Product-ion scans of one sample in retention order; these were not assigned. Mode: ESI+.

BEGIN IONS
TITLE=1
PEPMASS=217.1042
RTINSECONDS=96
83.0487 8
128.0512 7
144.0797 17
163.9740 11
171.9659 6
181.1185 10
193.0715 10
194.9395 8
194.9919 10
217.1036 100
END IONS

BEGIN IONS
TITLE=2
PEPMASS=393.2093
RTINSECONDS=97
121.0268 7
136.9359 5
149.0213 7
167.0351 8
170.0404 4
195.0863 4
210.0096 4
247.0640 4
251.0649 4
252.1475 6
263.0607 4
316.2100 4
319.1918 4
341.8580 4
347.1861 13
348.4078 4
391.1057 5
393.2096 100
END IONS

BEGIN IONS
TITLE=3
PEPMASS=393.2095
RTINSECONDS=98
89.0571 2
145.0423 2
149.0263 5
151.0296 2
159.0137 2
178.0900 3
182.0155 3
193.0642 3
217.0899 3
263.0631 2
267.1057 2
303.1762 3
313.1987 2
341.3706 2
343.1075 2
364.0303 3
391.1605 2
393.2093 100
END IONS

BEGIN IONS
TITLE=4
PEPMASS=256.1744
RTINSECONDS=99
79.0562 13
89.0585 42
111.1178 11
124.9669 12
133.0842 26
134.0632 16
134.0945 20
142.9996 12
143.1021 14
159.0327 12
173.1503 14
177.0329 15
177.1098 23
183.1537 16
195.1361 13
201.9185 11
213.9259 14
239.1488 100
END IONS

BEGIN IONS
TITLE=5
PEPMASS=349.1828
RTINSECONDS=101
84.0777 5
136.0588 6
149.0736 7
160.0806 6
169.0146 6
189.0857 4
223.0352 4
239.1839 6
250.1295 4
252.0097 4
267.1682 4
295.0959 5
303.0982 4
316.0009 5
325.1686 4
326.9962 4
331.1612 5
349.1855 100
END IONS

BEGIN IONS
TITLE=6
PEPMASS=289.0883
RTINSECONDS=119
89.0595 7
109.0996 12
156.0812 12
162.9854 7
169.9228 10
174.0204 5
176.9866 10
195.0518 11
209.1839 7
212.9392 13
215.0175 9
231.0779 7
236.0631 7
240.1941 9
264.0398 9
264.8788 5
287.1462 16
289.0889 100
END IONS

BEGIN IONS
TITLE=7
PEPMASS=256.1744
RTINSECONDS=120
89.0571 12
97.1029 10
101.0587 7
116.9316 8
117.0703 10
123.0823 12
133.0867 62
168.9253 12
175.1477 10
177.1126 7
178.9802 5
191.1399 7
204.9473 5
209.0107 5
239.1499 100
END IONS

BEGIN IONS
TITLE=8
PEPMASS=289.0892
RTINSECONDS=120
81.0314 7
102.0428 9
112.0782 9
129.0078 8
133.0137 10
133.9869 15
140.1063 6
159.1192 6
177.0738 7
180.9961 6
183.1677 10
204.0061 5
222.0195 27
264.9265 13
270.1603 11
271.0429 7
289.0894 100
END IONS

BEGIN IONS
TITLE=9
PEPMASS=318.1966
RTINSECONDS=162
79.0545 4
80.0539 19
87.0428 7
89.0589 100
90.0619 4
91.0527 3
102.0677 23
111.0726 4
124.0802 16
133.0846 57
134.0888 4
146.0941 8
155.1006 5
168.0457 4
177.1121 14
298.2168 4
316.1112 4
316.2259 24
END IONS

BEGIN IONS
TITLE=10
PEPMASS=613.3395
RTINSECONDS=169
87.0435 1
89.0573 2
93.0691 1
103.0380 1
133.0865 3
134.0863 1
177.1130 3
195.1273 1
212.1328 1
535.3002 1
553.3230 1
610.3160 3
610.3854 1
611.3239 34
613.3397 100
END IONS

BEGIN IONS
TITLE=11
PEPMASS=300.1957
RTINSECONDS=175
91.0531 18
105.0703 9
107.0480 13
108.0520 2
109.0992 2
119.0850 3
122.0343 2
133.0634 12
135.0778 2
137.0588 29
164.1439 5
165.0866 2
180.1381 2
247.1329 2
255.1449 2
263.1075 2
298.2156 70
300.1961 100
END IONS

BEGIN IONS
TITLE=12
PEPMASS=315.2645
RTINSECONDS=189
155.1423 4
212.2010 100
213.2047 12
229.1313 3
257.1265 3
271.1407 2
289.1547 4
315.2642 2
END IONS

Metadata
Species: Homo sapiens
Instrument: maXis
Study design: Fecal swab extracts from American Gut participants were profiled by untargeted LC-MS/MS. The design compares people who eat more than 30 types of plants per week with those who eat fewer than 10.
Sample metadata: material: feces (swab extract); extract: 90% ethanol-water
Dataset: AMG Veg 500 09222016
